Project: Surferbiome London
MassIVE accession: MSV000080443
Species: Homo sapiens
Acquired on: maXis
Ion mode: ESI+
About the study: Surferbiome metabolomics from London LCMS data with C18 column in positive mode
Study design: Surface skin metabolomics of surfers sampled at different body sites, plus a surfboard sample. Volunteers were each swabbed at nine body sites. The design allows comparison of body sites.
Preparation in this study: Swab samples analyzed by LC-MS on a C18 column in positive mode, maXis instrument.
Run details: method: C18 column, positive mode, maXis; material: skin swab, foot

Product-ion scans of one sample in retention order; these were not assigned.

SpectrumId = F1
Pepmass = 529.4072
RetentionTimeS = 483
Peak m/z | Relative intensity
--- | ---
142.0636 | 12
164.1037 | 13
210.1191 | 13
215.1657 | 11
299.1432 | 13
316.1176 | 13
321.2168 | 12
327.2972 | 18
349.1907 | 12
416.2599 | 12
526.4309 | 15
527.3447 | 17
527.4111 | 12
529.4078 | 100
$$$$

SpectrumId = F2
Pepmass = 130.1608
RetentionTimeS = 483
Peak m/z | Relative intensity
--- | ---
86.0977 | 8
102.0576 | 6
111.0221 | 6
111.0954 | 5
119.0133 | 6
130.1621 | 100
$$$$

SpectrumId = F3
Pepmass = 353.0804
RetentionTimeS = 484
Peak m/z | Relative intensity
--- | ---
78.0150 | 33
97.0459 | 34
113.1349 | 34
117.0738 | 34
129.0737 | 34
131.0892 | 58
149.0736 | 34
175.1205 | 32
278.0940 | 41
328.3746 | 32
331.3068 | 100
351.1773 | 35
351.2181 | 65
353.0778 | 44
$$$$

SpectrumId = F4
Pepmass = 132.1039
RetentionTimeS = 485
Peak m/z | Relative intensity
--- | ---
83.9240 | 9
86.0975 | 61
87.1039 | 11
91.0115 | 12
100.0102 | 12
105.0717 | 10
110.9864 | 9
111.0198 | 30
113.0588 | 7
115.9666 | 16
117.9617 | 6
118.0286 | 11
120.0195 | 10
132.1033 | 100
$$$$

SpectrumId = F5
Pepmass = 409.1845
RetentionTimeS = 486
Peak m/z | Relative intensity
--- | ---
85.0971 | 5
109.1011 | 5
116.0551 | 26
121.1040 | 10
143.1055 | 5
165.1287 | 5
172.1173 | 100
173.1203 | 14
174.1146 | 7
204.0885 | 35
211.0043 | 5
261.1068 | 5
391.3444 | 8
407.3694 | 9
$$$$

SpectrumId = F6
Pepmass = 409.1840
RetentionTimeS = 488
Peak m/z | Relative intensity
--- | ---
91.0567 | 8
116.0556 | 21
118.0586 | 6
137.0057 | 6
163.1498 | 7
172.1174 | 100
173.1190 | 12
174.1111 | 14
175.1622 | 6
185.1372 | 6
199.1435 | 7
204.0867 | 41
257.0453 | 10
373.3489 | 10
$$$$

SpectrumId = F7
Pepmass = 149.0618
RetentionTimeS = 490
Peak m/z | Relative intensity
--- | ---
91.0510 | 12
105.0345 | 51
116.9725 | 14
117.9786 | 14
118.9761 | 15
131.9734 | 12
149.0621 | 100
$$$$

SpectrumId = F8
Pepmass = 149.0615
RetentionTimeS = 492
Peak m/z | Relative intensity
--- | ---
89.1153 | 6
105.0348 | 17
106.0395 | 7
116.9752 | 15
128.8612 | 11
149.0618 | 100
$$$$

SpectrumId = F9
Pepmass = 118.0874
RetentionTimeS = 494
Peak m/z | Relative intensity
--- | ---
100.0133 | 17
101.0657 | 9
118.0876 | 100
$$$$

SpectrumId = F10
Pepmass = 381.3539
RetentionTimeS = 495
Peak m/z | Relative intensity
--- | ---
81.0673 | 18
107.0879 | 19
133.1007 | 24
145.1027 | 30
147.1213 | 23
159.1275 | 19
187.1634 | 21
199.1512 | 34
221.2290 | 18
227.1789 | 17
241.1977 | 33
242.2072 | 18
348.2106 | 18
381.3534 | 100
$$$$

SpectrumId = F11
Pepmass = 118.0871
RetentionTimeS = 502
Peak m/z | Relative intensity
--- | ---
90.0563 | 13
118.0875 | 100
$$$$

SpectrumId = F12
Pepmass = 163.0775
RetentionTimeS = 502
Peak m/z | Relative intensity
--- | ---
87.9298 | 26
105.0369 | 57
106.0398 | 19
120.9971 | 8
122.0710 | 19
156.9938 | 25
159.9064 | 3
163.0750 | 100
$$$$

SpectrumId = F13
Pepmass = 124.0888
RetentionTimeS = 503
Peak m/z | Relative intensity
--- | ---
83.0631 | 9
106.9095 | 20
107.0863 | 14
124.0889 | 100
$$$$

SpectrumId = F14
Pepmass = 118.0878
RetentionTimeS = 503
Peak m/z | Relative intensity
--- | ---
95.9717 | 2
118.0870 | 100
$$$$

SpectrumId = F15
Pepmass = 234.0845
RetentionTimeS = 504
Peak m/z | Relative intensity
--- | ---
95.0838 | 34
104.0471 | 15
108.9497 | 5
121.9961 | 17
135.0537 | 24
169.1403 | 37
193.1112 | 33
198.0595 | 35
201.9785 | 22
223.0480 | 19
234.0850 | 100
$$$$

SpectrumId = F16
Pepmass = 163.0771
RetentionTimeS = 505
Peak m/z | Relative intensity
--- | ---
80.9710 | 3
105.0355 | 64
106.0331 | 24
107.0738 | 25
114.9817 | 21
127.1116 | 28
135.0652 | 22
163.0756 | 100
$$$$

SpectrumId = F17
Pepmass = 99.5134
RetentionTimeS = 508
Peak m/z | Relative intensity
--- | ---
97.0106 | 46
99.5120 | 100
$$$$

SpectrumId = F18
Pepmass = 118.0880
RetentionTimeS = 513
Peak m/z | Relative intensity
--- | ---
82.1164 | 2
86.1179 | 14
102.0655 | 15
118.0878 | 100
$$$$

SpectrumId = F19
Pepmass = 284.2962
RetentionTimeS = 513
Peak m/z | Relative intensity
--- | ---
95.0624 | 8
97.1045 | 12
102.0935 | 11
155.0517 | 9
183.1061 | 12
189.0088 | 13
191.1052 | 9
192.8735 | 9
211.8801 | 11
212.0914 | 9
218.8550 | 9
266.1579 | 8
266.2973 | 8
284.2977 | 100
$$$$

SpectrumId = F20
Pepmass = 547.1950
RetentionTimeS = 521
Peak m/z | Relative intensity
--- | ---
153.0461 | 6
206.1387 | 5
233.0809 | 22
233.1743 | 6
274.1827 | 5
288.2355 | 5
290.1692 | 5
298.3545 | 6
337.1071 | 100
337.2262 | 6
338.1068 | 27
339.1126 | 12
348.7376 | 7
429.3691 | 8
$$$$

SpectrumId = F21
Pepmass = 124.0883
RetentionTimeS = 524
Peak m/z | Relative intensity
--- | ---
83.0665 | 7
86.9722 | 5
107.9167 | 7
114.9071 | 6
124.0882 | 100
$$$$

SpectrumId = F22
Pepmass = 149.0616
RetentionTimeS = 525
Peak m/z | Relative intensity
--- | ---
80.8942 | 2
81.0355 | 6
91.0568 | 12
99.9160 | 9
105.0341 | 37
116.9748 | 9
121.9566 | 2
149.0618 | 100
$$$$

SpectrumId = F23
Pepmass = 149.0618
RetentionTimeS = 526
Peak m/z | Relative intensity
--- | ---
91.0548 | 10
92.0515 | 9
105.0330 | 24
106.0375 | 9
112.9951 | 13
115.9621 | 8
116.9735 | 12
116.9940 | 8
121.8665 | 10
122.1014 | 9
126.9726 | 10
128.8589 | 3
149.0603 | 100
$$$$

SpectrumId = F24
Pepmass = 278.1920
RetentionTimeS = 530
Peak m/z | Relative intensity
--- | ---
91.0644 | 19
106.0773 | 19
117.0715 | 22
139.1454 | 15
149.0273 | 19
179.0910 | 24
180.0979 | 19
191.0900 | 45
194.9830 | 17
205.1037 | 33
233.1372 | 61
243.1715 | 16
276.2039 | 17
278.1932 | 100
$$$$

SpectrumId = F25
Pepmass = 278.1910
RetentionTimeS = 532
Peak m/z | Relative intensity
--- | ---
91.0557 | 26
105.0684 | 17
117.0666 | 16
139.0679 | 11
155.9812 | 12
179.0866 | 11
191.0861 | 13
193.1176 | 13
202.0828 | 11
218.1102 | 10
233.1324 | 37
234.1408 | 18
237.1458 | 12
278.1914 | 100
$$$$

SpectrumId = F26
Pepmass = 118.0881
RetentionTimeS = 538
Peak m/z | Relative intensity
--- | ---
76.9930 | 10
114.9584 | 15
118.0873 | 100
$$$$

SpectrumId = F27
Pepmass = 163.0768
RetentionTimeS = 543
Peak m/z | Relative intensity
--- | ---
74.9398 | 40
105.0362 | 100
132.9733 | 16
145.9588 | 21
163.0754 | 100
$$$$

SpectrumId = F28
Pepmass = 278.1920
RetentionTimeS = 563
Peak m/z | Relative intensity
--- | ---
91.0565 | 16
105.0732 | 10
117.0705 | 28
178.0749 | 16
192.0913 | 13
205.1049 | 10
206.1031 | 15
207.1015 | 11
217.1060 | 9
218.1105 | 14
219.1347 | 10
233.1358 | 34
241.1702 | 9
278.1932 | 100
$$$$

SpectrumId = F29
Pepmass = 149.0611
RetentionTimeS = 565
Peak m/z | Relative intensity
--- | ---
80.9549 | 12
105.0364 | 37
117.9744 | 14
125.0092 | 4
132.0100 | 12
149.0621 | 100
$$$$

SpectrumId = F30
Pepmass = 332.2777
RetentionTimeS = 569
Peak m/z | Relative intensity
--- | ---
83.0023 | 5
91.0859 | 4
105.0746 | 10
115.9337 | 5
133.1412 | 4
149.1189 | 100
150.1214 | 13
151.1264 | 7
162.9685 | 4
192.1886 | 4
203.1877 | 4
254.0773 | 4
259.3270 | 5
330.2677 | 4
$$$$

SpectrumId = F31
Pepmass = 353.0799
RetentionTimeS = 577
Peak m/z | Relative intensity
--- | ---
152.1005 | 12
157.0806 | 17
164.0296 | 13
193.1470 | 16
195.1134 | 14
281.1782 | 14
284.1560 | 18
297.1074 | 18
330.7051 | 13
333.2186 | 11
335.1810 | 15
351.1178 | 19
351.1468 | 12
351.2137 | 100
$$$$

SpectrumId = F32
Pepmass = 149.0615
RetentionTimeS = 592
Peak m/z | Relative intensity
--- | ---
80.9509 | 14
91.0511 | 12
105.0348 | 15
116.9726 | 13
149.0616 | 100
$$$$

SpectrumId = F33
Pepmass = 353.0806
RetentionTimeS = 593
Peak m/z | Relative intensity
--- | ---
176.9799 | 18
207.1416 | 22
209.1118 | 17
218.9201 | 19
233.0742 | 19
267.1646 | 46
288.8568 | 20
307.0020 | 26
310.2777 | 22
335.3015 | 26
337.2773 | 21
351.2152 | 100
351.3003 | 21
353.0827 | 26
$$$$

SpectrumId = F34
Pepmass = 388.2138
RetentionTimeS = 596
Peak m/z | Relative intensity
--- | ---
123.9425 | 68
149.0225 | 97
184.8886 | 63
190.9048 | 100
217.9269 | 55
219.0582 | 73
289.9184 | 55
313.2011 | 76
320.8638 | 69
325.1904 | 59
341.1931 | 61
343.1471 | 61
370.2599 | 68
386.3110 | 68
$$$$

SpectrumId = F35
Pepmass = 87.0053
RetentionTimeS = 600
Peak m/z | Relative intensity
--- | ---
74.9414 | 14
77.0015 | 17
87.0042 | 100
$$$$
